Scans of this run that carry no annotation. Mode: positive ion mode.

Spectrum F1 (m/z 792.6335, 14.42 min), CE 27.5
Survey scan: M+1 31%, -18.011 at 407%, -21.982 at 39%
- (91.9514,27)
- (184.0741,61)
- (215.1547,7)
- (239.1823,7)
- (647.9309,7)
- (792.6348,100)

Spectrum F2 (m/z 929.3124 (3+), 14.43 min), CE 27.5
- (257.3503,10)
- (309.2785,100)
- (348.3417,12)
- (449.1623,15)
- (512.4164,16)
- (682.2879,15)

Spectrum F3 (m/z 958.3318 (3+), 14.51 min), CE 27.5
- (244.2601,10)
- (274.6083,9)
- (309.2796,100)
- (339.9610,8)
- (387.2295,11)
- (428.1053,10)
- (488.7256,10)
- (502.4464,10)
- (638.5890,26)
- (762.5783,25)
- (763.5804,21)
- (822.6534,18)
- (1130.2759,11)
- (1251.6499,11)

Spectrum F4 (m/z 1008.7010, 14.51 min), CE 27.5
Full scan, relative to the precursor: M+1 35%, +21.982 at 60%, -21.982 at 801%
- (89.0600,38)
- (91.9507,36)
- (277.2148,17)
- (309.2812,49)
- (310.2823,19)
- (445.9558,19)
- (611.6295,21)
- (649.5190,100)
- (649.6124,20)
- (681.2090,20)
- (783.9226,19)
- (965.8566,25)
- (983.1739,23)

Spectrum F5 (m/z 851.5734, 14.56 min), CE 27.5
- (86.0967,3)
- (91.9475,2)
- (91.9538,3)
- (125.0004,1)
- (167.9803,5)
- (184.0739,100)
- (185.0772,15)
- (186.0778,1)
- (237.1906,1)
- (309.2808,1)
- (581.4715,1)
- (780.6554,1)
- (823.5003,1)
- (851.5726,13)

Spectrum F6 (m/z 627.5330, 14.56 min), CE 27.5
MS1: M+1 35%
- (57.0704,54)
- (66.0584,29)
- (71.0856,43)
- (85.1013,59)
- (91.9493,100)
- (95.0858,44)
- (97.1015,39)
- (167.0943,38)
- (215.8419,39)
- (341.3064,68)
- (450.8795,37)
- (477.3958,42)
- (627.5248,45)

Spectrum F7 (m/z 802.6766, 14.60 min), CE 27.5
- (60.0448,3)
- (60.0810,2)
- (86.0965,3)
- (91.9484,2)
- (91.9546,3)
- (184.0740,100)
- (184.0980,2)
- (185.0774,6)
- (186.0787,5)
- (264.2705,2)
- (282.2798,3)
- (300.2911,2)
- (622.6141,5)
- (780.8532,1)

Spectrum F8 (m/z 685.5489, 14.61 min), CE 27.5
- (52.9809,62)
- (89.9266,65)
- (90.0936,76)
- (91.9526,100)
- (477.2212,77)

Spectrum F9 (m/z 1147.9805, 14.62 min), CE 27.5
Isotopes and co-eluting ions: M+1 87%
- (89.0604,7)
- (91.9480,9)
- (91.9542,21)
- (118.0216,7)
- (154.9608,7)
- (197.8067,6)
- (207.9204,6)
- (370.0647,7)
- (450.6941,7)
- (464.5041,8)
- (539.7388,6)
- (553.4604,21)
- (617.5132,100)
- (782.3257,7)

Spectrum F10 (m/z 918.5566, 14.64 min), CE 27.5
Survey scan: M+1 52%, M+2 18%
- (89.0600,7)
- (91.9519,18)
- (129.0024,4)
- (148.8873,5)
- (167.9799,7)
- (184.0738,11)
- (225.8215,4)
- (309.2810,6)
- (422.9930,4)
- (580.4591,4)
- (630.5505,4)
- (825.3545,4)
- (850.5707,100)
- (901.7659,5)

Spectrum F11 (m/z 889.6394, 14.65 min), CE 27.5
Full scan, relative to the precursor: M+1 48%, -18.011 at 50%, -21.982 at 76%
- (70.9540,14)
- (86.0968,35)
- (91.9493,32)
- (91.9546,26)
- (146.9825,29)
- (353.4262,13)
- (478.5456,13)
- (638.5872,100)
- (762.5764,57)
- (821.6465,23)

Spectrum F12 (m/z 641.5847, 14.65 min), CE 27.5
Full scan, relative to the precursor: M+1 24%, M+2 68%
- (57.0703,48)
- (60.0449,46)
- (71.0859,51)
- (91.9495,100)
- (237.2635,29)
- (623.6228,41)

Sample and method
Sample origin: Mus musculus
MS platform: Thermo Q Exactive Orbitrap
Treatment: vehicle
Material: blood plasma
Medium: control diet
This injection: diet: ctrl; chromatography: Reversed phase; Thermo Acclaim C30 (150 x 2.1mm,3um); sample source: Plasma
Title: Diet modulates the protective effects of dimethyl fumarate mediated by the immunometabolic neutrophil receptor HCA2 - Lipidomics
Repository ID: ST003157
